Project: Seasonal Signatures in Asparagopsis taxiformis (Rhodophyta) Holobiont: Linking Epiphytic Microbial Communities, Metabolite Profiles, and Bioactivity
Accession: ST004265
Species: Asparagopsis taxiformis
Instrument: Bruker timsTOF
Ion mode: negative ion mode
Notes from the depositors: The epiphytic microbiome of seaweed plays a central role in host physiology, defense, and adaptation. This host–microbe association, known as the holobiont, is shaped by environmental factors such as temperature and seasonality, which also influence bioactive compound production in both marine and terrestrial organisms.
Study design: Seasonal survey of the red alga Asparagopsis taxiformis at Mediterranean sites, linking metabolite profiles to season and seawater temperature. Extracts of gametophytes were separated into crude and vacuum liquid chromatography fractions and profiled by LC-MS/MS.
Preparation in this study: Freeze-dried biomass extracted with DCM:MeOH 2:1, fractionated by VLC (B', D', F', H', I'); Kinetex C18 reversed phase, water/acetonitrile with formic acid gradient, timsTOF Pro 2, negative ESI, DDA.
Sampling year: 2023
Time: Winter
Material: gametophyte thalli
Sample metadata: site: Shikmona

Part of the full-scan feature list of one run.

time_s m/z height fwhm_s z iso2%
151 134.9235 1.6e3 56 - -
155 428.8270 1.4e3 15 - -
166 198.9542 1.4e3 14 - -
175 308.8838 1.3e3 6 - -
178 116.9507 1.7e3 112 - -
181 255.9019 1.3e3 9 - -
182 218.0060 1.3e3 6 - -
188 198.9538 1.4e3 12 - -
195 256.8913 1.3e3 10 - -
197 264.9259 2.0e3 180 - -
205 156.9433 2.7e3 288 - -
212 346.8478 1.4e3 70 - -
221 198.9538 1.5e3 35 - -
222 134.9236 1.6e3 69 - -
222 116.9506 1.6e3 116 - -
223 235.9054 2.3e3 180 - -
223 428.8269 1.3e3 13 - -
228 338.8614 1.4e3 10 - -
229 172.8432 1.3e3 15 - -
234 428.8274 1.4e3 12 - -
238 198.9537 1.3e3 11 - -
239 172.8430 1.4e3 28 - -
239 361.8672 1.3e3 14 - -
240 255.9018 1.4e3 9 - -
241 244.9059 1.2e3 10 - -
242 204.9709 1.2e3 7 - -
243 255.2335 1.3e3 58 - -
249 306.8978 2.4e3 252 - -
249 344.8533 1.3e3 9 - -
251 253.0931 1.5e3 13 - -
252 304.9186 1.2e3 7 - -
254 308.8844 1.8e3 108 - -
256 341.8695 1.3e3 13 - -
257 204.9710 1.4e3 12 - -
261 428.8272 1.1e3 8 - -
262 451.3288 2.2e3 20 - -
262 246.9295 1.8e3 151 - -
264 500.8155 1.9e3 107 - -
266 388.8348 1.1e3 7 - -
268 437.1934 2.3e3 21 - -
268 270.9426 1.5e3 14 - -
269 426.7507 1.7e3 39 - -
270 182.9891 1.3e3 19 - -
273 456.8336 1.2e3 9 - -
276 344.8786 1.3e3 25 - -
281 361.8668 1.3e3 21 - -
289 250.7539 1.9e3 17 - -
289 378.7645 1.8e3 5 - -
290 380.7631 2.0e3 6 - -
290 252.7518 1.7e3 16 - -
290 144.9651 1.6e3 64 - -
296 291.8963 1.8e3 88 - -
297 235.9049 1.2e3 8 - -
298 255.2333 1.3e3 11 - -
301 173.0460 1.3e3 8 - -
302 364.8744 1.4e3 19 - -
302 310.9352 1.3e3 14 - -
303 154.1237 2.6e3 7 - -
307 246.9303 1.4e3 16 - -
308 262.9077 2.0e3 226 - -
308 718.3143 1.2e3 23 - -
309 299.0446 2.5e3 29 - -
311 329.2340 1.6e3 17 - -
312 344.8785 1.2e3 8 - -
313 255.2332 1.6e3 21 - -
313 204.9708 1.4e3 17 - -
315 241.0753 2.0e3 33 - -
315 476.0049 1.6e3 4 - -
318 407.0166 1.3e3 13 - -
318 264.9262 1.1e3 16 - -
322 444.6486 2.5e3 6 - -
324 301.0523 2.4e3 32 - -
326 546.1127 1.8e3 5 - -
326 498.1278 1.3e3 7 - -
328 421.1225 2.1e3 5 - -
329 527.0862 2.0e3 5 - -
339 536.5851 2.1e3 18 - -
340 333.2075 2.5e3 8 - -
340 544.5773 2.0e3 17 - -
340 182.8250 1.5e3 6 - -
341 612.7973 1.1e3 7 - -
342 344.8781 2.1e3 59 - -
342 246.9304 1.6e3 63 - -
345 311.8927 2.0e3 39 - -
345 546.8249 1.4e3 7 - -
347 246.9427 1.5e3 81 - -
348 253.0932 2.6e3 134 - -
349 500.8158 2.3e3 64 - -
349 291.8963 2.0e3 61 - -
351 161.1005 1.4e3 23 - -
356 718.3149 1.2e3 21 - -
358 434.8458 2.7e3 65 - -
358 364.8746 1.7e3 55 - -
360 347.8868 1.5e3 27 - -
363 255.1605 2.3e3 7 - -
365 352.8643 2.2e3 62 - -
365 310.9354 1.6e3 76 - -
368 144.9651 1.4e3 27 - -
373 240.8330 1.3e3 5 - -
374 182.8251 2.5e3 5 - -
376 313.1573 2.0e3 5 - -
377 328.1681 2.1e3 5 - -
377 220.1470 1.9e3 5 - -
377 546.8254 1.5e3 36 - -
378 204.9710 1.6e3 79 - -
379 270.9427 2.0e3 134 - -
381 347.8870 1.4e3 13 - -
382 315.2550 2.4e3 5 - -
382 166.9575 1.7e3 85 - -
384 286.8910 1.4e3 22 - -
386 216.1030 2.3e3 5 - -
386 376.9071 2.0e3 65 - -
386 612.7968 1.7e3 50 - -
387 138.9103 1.3e3 9 - -
388 456.8351 1.8e3 63 - -
388 244.8751 1.5e3 56 - -
389 244.9061 2.8e3 92 - -
389 522.8059 1.1e3 8 - -
393 387.2544 1.6e3 9 - -
394 271.2282 2.1e3 9 - -
394 246.8986 1.7e3 56 - -
395 255.2333 1.4e3 16 - -
396 513.0778 2.3e3 18 - -
396 465.0922 1.7e3 16 - -
397 544.9659 2.6e3 7 - -
397 549.2354 2.3e3 6 - -
397 429.1556 1.9e3 10 - -
397 467.0906 1.7e3 20 - -
399 423.1404 2.3e3 13 - -
399 119.0501 2.3e3 7 - -
399 485.0904 2.1e3 9 - -
399 369.0941 2.0e3 5 - -
399 283.1188 1.9e3 7 - -
399 403.1759 1.4e3 9 - -
400 292.1544 2.1e3 5 - -
405 348.0946 1.5e3 7 - -
405 376.9071 1.4e3 15 - -
406 278.0827 2.1e3 4 - -
406 506.8331 1.8e3 19 - -
406 549.2543 1.4e3 4 - -
406 144.9752 1.4e3 16 - -
406 352.8633 1.3e3 13 - -
407 288.8879 1.5e3 15 - -
409 667.2182 2.3e3 5 - -
410 349.1019 2.7e3 8 - -
410 114.9343 2.0e3 118 - -
412 394.8514 2.0e3 19 - -
413 244.8753 1.4e3 19 - -
414 709.2266 2.0e3 5 - -
414 286.8909 1.2e3 17 - -
415 457.1262 2.0e3 5 - -
417 342.2653 2.5e3 7 - -
419 283.1486 2.5e3 10 - -
419 317.2129 1.9e3 12 - -
421 392.2475 2.7e3 6 - -
421 144.9650 1.6e3 24 - -
424 525.2217 2.2e3 8 - -
424 745.2067 2.1e3 11 - -
424 721.1854 1.2e3 7 - -
425 683.2449 2.5e3 7 - -
425 613.2439 2.4e3 9 - -
425 635.2266 2.1e3 9 - -
425 657.2074 1.8e3 6 - -
425 299.0447 1.7e3 6 - -
425 615.2250 1.5e3 6 - -
427 353.2005 2.7e3 6 - -
427 681.2517 1.4e3 6 - -
430 527.2370 2.8e3 5 - -
432 697.2657 2.8e3 6 - -
433 581.3008 2.4e3 5 - -
435 443.2088 2.8e3 6 - -
436 440.8609 1.6e3 36 - -
437 459.2762 2.3e3 8 - -
437 166.9574 1.4e3 22 - -
438 394.8518 1.3e3 9 - -
439 319.2311 2.5e3 17 - -
439 328.8807 1.5e3 16 - -
439 416.8424 1.3e3 7 - -
440 383.2441 2.1e3 10 - -
440 310.8780 1.7e3 28 - -
441 244.9062 1.9e3 45 - -
441 350.8709 1.7e3 29 - -
442 441.3018 1.5e3 12 - -
444 735.3755 1.8e3 9 - -
446 683.3326 2.2e3 4 - -
446 369.9949 2.0e3 10 - -
450 144.9646 1.3e3 5 - -
451 313.2391 2.2e3 22 - -
451 244.8749 1.4e3 7 - -
453 244.2002 2.1e3 42 - -
454 867.2709 2.7e3 5 - -
454 461.2911 2.5e3 8 - -
454 134.9729 1.3e3 8 - -
457 217.0032 1.3e3 7 - -
459 381.2319 2.2e3 4 - -
462 166.9574 1.4e3 10 - -
463 269.2126 2.4e3 56 - -
467 170.8449 1.2e3 7 - -
468 831.2492 2.5e3 5 - -
469 299.2594 2.4e3 7 - -
